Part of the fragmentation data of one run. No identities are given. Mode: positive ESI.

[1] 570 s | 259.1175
# +++ (over 30%)
90.9760; 259.1139
# ++ (5 to 30%)
135.0890; 148.0486; 190.1034; 190.9755

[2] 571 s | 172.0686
# +++ (over 30%)
130.0614; 172.0712
# ++ (5 to 30%)
98.0992
# + (up to 5%)
85.0393; 112.0735; 129.0598

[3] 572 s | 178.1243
# +++ (over 30%)
178.1241
# ++ (5 to 30%)
91.0540; 119.0477; 120.0502; 136.0905; 137.0834; 165.9236
# + (up to 5%)
109.0723; 122.0613; 135.0356; 135.0531; 161.0622

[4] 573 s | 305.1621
# +++ (over 30%)
82.9435; 92.0575; 105.0058; 184.1475; 194.0968; 203.1277; 212.2194; 212.2447; 215.0023; 219.1041; 227.1265; 278.1282; 303.0543; 303.1375

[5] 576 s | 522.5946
# +++ (over 30%)
190.9028; 522.6001
# ++ (5 to 30%)
80.9517; 124.0855; 183.9426; 188.9125; 208.9108; 238.2243; 244.1596; 254.0586; 353.2614; 386.3201; 422.9960; 520.4908

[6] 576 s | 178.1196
# +++ (over 30%)
119.0482; 136.0776; 150.1090
# ++ (5 to 30%)
91.0529; 121.0784; 127.9736; 135.9244; 137.0910; 149.0813; 152.0347; 160.9648; 176.1613

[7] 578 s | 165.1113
# +++ (over 30%)
124.0872; 165.1128
# ++ (5 to 30%)
83.0611; 125.0759; 148.0898; 149.0733
# + (up to 5%)
81.0319; 84.0436; 84.0634; 95.0455; 123.0960

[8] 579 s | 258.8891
# +++ (over 30%)
90.9768; 125.0828; 132.0798; 147.0223; 190.0203; 199.0953; 201.0726; 214.0999; 229.1375; 231.1100; 241.2755; 257.0809; 257.1373; 257.3061

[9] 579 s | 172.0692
# +++ (over 30%)
130.0598; 172.0709
# ++ (5 to 30%)
131.0705; 156.0546
# + (up to 5%)
114.0547

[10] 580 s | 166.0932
# +++ (over 30%)
124.0867
# ++ (5 to 30%)
84.0442; 125.0867; 148.0857
# + (up to 5%)
85.0407; 108.0444; 111.0916; 119.0745; 126.0786; 140.1033; 149.0347; 149.0775; 150.0648; 164.1246

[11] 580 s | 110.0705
# +++ (over 30%)
110.0713
# + (up to 5%)
106.0126

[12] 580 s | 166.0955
# +++ (over 30%)
124.0876; 166.0975
# ++ (5 to 30%)
125.0831
# + (up to 5%)
81.0428; 83.0616; 84.0445; 107.0648; 108.0567; 122.0216; 123.0901; 124.0604; 126.1018; 139.0959; 148.0849

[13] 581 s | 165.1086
# +++ (over 30%)
124.0869
# ++ (5 to 30%)
83.0582; 84.0440; 125.0705; 148.0848
# + (up to 5%)
80.9512; 81.0409; 82.0681; 123.0903; 124.0612; 139.1207; 139.9335; 147.0944; 147.9744

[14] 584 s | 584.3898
# +++ (over 30%)
582.3741; 582.8776
# ++ (5 to 30%)
87.0429; 87.0878; 151.0078; 158.9597; 169.0351; 248.9729; 250.8591; 251.1216; 262.1120; 297.2658; 518.9912; 558.0338

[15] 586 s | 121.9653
# +++ (over 30%)
121.9658
# ++ (5 to 30%)
80.9505; 95.0860; 110.9437

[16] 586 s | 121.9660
# +++ (over 30%)
121.9640; 122.0758; 122.0964

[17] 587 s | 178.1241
# +++ (over 30%)
119.0488; 178.1252
# ++ (5 to 30%)
136.0887
# + (up to 5%)
91.0464; 110.0627; 120.0490; 123.0932; 136.0584; 137.0688; 138.1060; 148.0949; 150.0665; 151.0499; 161.0275

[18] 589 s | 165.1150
# +++ (over 30%)
124.0874; 165.1150
# ++ (5 to 30%)
83.0593; 107.0613; 125.0794; 148.0870
# + (up to 5%)
81.0461; 84.0430; 84.0776; 85.0386; 97.0729; 105.0707; 123.0818; 149.0856

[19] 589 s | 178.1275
# +++ (over 30%)
119.0508
# ++ (5 to 30%)
91.0547; 120.0575; 121.0427; 121.0634; 134.0689; 135.0023; 163.1141

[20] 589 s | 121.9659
# +++ (over 30%)
95.0609; 121.9660
# ++ (5 to 30%)
105.0677

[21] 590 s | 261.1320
# +++ (over 30%)
261.1317
# ++ (5 to 30%)
148.0070; 217.1299
# + (up to 5%)
90.9747; 124.0875; 126.0249; 151.1143; 177.0931; 203.0810; 215.1147; 220.1107; 223.0320

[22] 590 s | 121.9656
# +++ (over 30%)
121.9657
# ++ (5 to 30%)
83.0660; 106.0719; 108.8535

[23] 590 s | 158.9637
# +++ (over 30%)
90.9763

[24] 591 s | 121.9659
# +++ (over 30%)
121.9669; 122.0716; 122.0962
# ++ (5 to 30%)
121.9041

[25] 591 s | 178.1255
# +++ (over 30%)
178.1228
# ++ (5 to 30%)
91.1176; 119.0498
# + (up to 5%)
91.0508; 96.0887; 120.0827; 121.0718; 135.0642; 137.1103

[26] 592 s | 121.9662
# +++ (over 30%)
121.9638
# ++ (5 to 30%)
105.0467

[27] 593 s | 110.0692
# +++ (over 30%)
110.0715
# ++ (5 to 30%)
83.0596; 93.0419; 94.0675

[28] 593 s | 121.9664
# +++ (over 30%)
121.9672
# ++ (5 to 30%)
82.0679; 103.0927; 105.0691

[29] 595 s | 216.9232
# +++ (over 30%)
80.9485; 90.9753; 120.0806; 123.0775; 158.9593; 174.9882; 178.1032
# ++ (5 to 30%)
158.0625; 203.1397

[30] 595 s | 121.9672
# +++ (over 30%)
121.9672
# ++ (5 to 30%)
75.4430; 80.9403

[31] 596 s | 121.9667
# +++ (over 30%)
121.9663
# ++ (5 to 30%)
82.0648

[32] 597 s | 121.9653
# +++ (over 30%)
121.9660
# ++ (5 to 30%)
82.0642

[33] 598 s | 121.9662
# +++ (over 30%)
121.9653
# ++ (5 to 30%)
94.0667; 107.0603
# + (up to 5%)
95.0593

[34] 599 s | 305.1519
# +++ (over 30%)
170.0296; 189.9821; 212.2422; 258.0068; 303.1451
# ++ (5 to 30%)
92.0537; 140.0659; 147.0023; 169.0398; 191.0151; 232.0300; 236.0955; 248.0379; 266.8626

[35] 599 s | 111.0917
# +++ (over 30%)
111.0915
# + (up to 5%)
95.0638

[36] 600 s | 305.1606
# +++ (over 30%)
305.1584
# ++ (5 to 30%)
91.0566; 212.2399; 303.1432
# + (up to 5%)
151.0090; 153.0727; 160.0753; 171.9913; 188.0408; 213.2389; 235.0576; 239.0313; 239.0809; 258.0003

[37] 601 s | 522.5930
# +++ (over 30%)
522.5978
# ++ (5 to 30%)
87.9750; 88.0492; 188.9046; 190.9042; 208.9105; 208.9548; 226.9541; 269.1472; 270.3234; 356.9332; 360.8085; 422.3267; 520.5636

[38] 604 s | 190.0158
# +++ (over 30%)
104.0080
# ++ (5 to 30%)
87.9753; 105.0025; 122.0141; 125.0716; 150.0514; 161.0919; 188.0838
# + (up to 5%)
147.0528; 149.0839; 165.9843; 172.0865; 174.0952; 190.0171

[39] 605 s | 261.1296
# +++ (over 30%)
261.1333
# ++ (5 to 30%)
90.9765
# + (up to 5%)
85.0700; 126.0261; 133.9840; 135.0726; 136.0676; 180.8713; 201.0623; 207.1450; 215.0647; 218.0840; 230.1834

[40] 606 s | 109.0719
# +++ (over 30%)
109.0756
# ++ (5 to 30%)
108.0814
# + (up to 5%)
108.9478

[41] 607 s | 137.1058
# +++ (over 30%)
137.1070
# ++ (5 to 30%)
119.0678
# + (up to 5%)
96.0548; 120.0431; 121.0747; 122.0786

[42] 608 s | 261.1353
# +++ (over 30%)
90.9793; 125.1063; 126.0274; 140.9183; 158.9631; 176.1134; 186.0900; 202.1198; 251.7927; 259.1126
# ++ (5 to 30%)
216.0774

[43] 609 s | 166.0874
# +++ (over 30%)
124.0866
# ++ (5 to 30%)
83.0590; 84.0425; 120.0789; 123.0881; 125.0827; 126.0862; 148.0877
# + (up to 5%)
105.0024; 109.0776; 123.0226; 124.0501; 138.0673

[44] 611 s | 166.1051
# +++ (over 30%)
124.0875
# ++ (5 to 30%)
83.0595; 125.0720; 148.0888
# + (up to 5%)
82.0648; 84.0439; 84.0635; 85.0751; 125.1090; 138.1010; 149.0587; 149.0904; 150.0635

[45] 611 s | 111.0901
# +++ (over 30%)
111.0916
# + (up to 5%)
82.0503; 100.9423; 106.1184

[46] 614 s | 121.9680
# +++ (over 30%)
121.9659
# ++ (5 to 30%)
78.0322; 79.0536; 81.0420

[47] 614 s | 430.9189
# +++ (over 30%)
226.9524
# ++ (5 to 30%)
90.9777; 113.0714; 133.9808; 158.9660; 193.0464; 226.9175; 288.8965; 304.9821; 308.1957; 362.9228; 363.2061; 429.2820; 429.3343

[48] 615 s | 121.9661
# +++ (over 30%)
121.9643
# ++ (5 to 30%)
83.0613

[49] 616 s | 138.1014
# +++ (over 30%)
138.1012
# ++ (5 to 30%)
97.0723; 98.0583; 136.0872

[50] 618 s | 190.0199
# +++ (over 30%)
104.0076
# ++ (5 to 30%)
87.9761; 122.0189; 134.0949; 144.0792; 147.0155; 147.0930; 148.0875; 149.0702; 149.9277; 150.1040; 173.0866; 174.0956
# + (up to 5%)
175.1071

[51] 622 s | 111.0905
# +++ (over 30%)
111.0914
# + (up to 5%)
100.9459; 106.0147

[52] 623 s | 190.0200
# +++ (over 30%)
87.9770; 104.0080
# ++ (5 to 30%)
93.0459; 105.0042; 126.0737; 148.0858; 150.1037; 165.9445; 165.9843; 172.0892; 173.1101; 174.1139

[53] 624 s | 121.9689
# +++ (over 30%)
121.9667; 122.0956
# ++ (5 to 30%)
122.0727
# + (up to 5%)
120.9936; 121.0728

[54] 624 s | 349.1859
# +++ (over 30%)
349.1858
# ++ (5 to 30%)
121.1003; 145.0193; 212.1276; 233.0282; 235.0834; 265.1336; 268.9923; 281.0047; 329.1792; 331.0004; 333.1096; 333.1671; 347.1770

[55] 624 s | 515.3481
# +++ (over 30%)
515.3553
# ++ (5 to 30%)
147.0180; 175.0361; 200.0746; 250.1990; 263.9905; 288.9878; 295.8958; 310.9208; 319.9772; 331.9370; 497.9707; 513.4194; 513.5169

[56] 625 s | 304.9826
# +++ (over 30%)
87.9781; 91.0525; 147.0133; 151.0145; 168.0377; 170.0293; 190.0184; 212.2329; 303.1433
# ++ (5 to 30%)
113.0594; 213.2418; 245.1584; 248.1828; 258.0113

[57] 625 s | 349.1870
# +++ (over 30%)
349.1865
# ++ (5 to 30%)
87.9806; 147.0135; 151.0697; 181.0541; 212.1300; 215.0304; 221.1233; 268.0404; 305.1701; 305.2671; 343.9141; 347.1600
# + (up to 5%)
280.9886

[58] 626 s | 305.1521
# +++ (over 30%)
91.0547; 168.0381; 170.0303; 190.0182; 303.1411
# ++ (5 to 30%)
89.0624; 113.0615; 140.0217; 158.9612; 191.0173; 212.2397; 232.0859; 284.0408; 303.3175

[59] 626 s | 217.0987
# +++ (over 30%)
80.9476; 90.9785; 178.1403
# ++ (5 to 30%)
82.9464; 117.0437; 125.0853; 157.0998; 160.0793; 170.9615; 172.0086; 177.0920; 202.1091; 215.2578

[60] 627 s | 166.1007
# +++ (over 30%)
124.0867; 166.0982
# ++ (5 to 30%)
83.0601; 125.0809; 148.0813
# + (up to 5%)
84.0422; 84.0626; 107.0591; 112.0742; 123.0795; 126.0904; 151.0119

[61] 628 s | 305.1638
# +++ (over 30%)
90.9766; 91.0519; 151.0109; 168.0386; 170.0287; 190.0175; 212.2333; 258.0041; 303.1412
# ++ (5 to 30%)
104.0049; 124.1135; 169.0034; 184.8817; 303.0851

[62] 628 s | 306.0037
# +++ (over 30%)
170.0320; 212.2406; 304.2997
# ++ (5 to 30%)
91.0546; 104.0057; 147.0199; 147.0685; 168.0358; 169.0298; 190.0239; 216.0034; 222.9832; 240.1099; 304.1550

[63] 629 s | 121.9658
# +++ (over 30%)
121.9667
# ++ (5 to 30%)
121.0783; 122.0965
# + (up to 5%)
122.0717

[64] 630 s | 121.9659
# +++ (over 30%)
121.9660
# ++ (5 to 30%)
122.0976
# + (up to 5%)
121.0743; 121.8982; 121.9359

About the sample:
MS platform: maXis
Study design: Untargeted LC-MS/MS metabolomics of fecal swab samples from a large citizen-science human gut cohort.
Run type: blank
Dataset: AmericanGut3K dataset
Tags: Fecal
MassIVE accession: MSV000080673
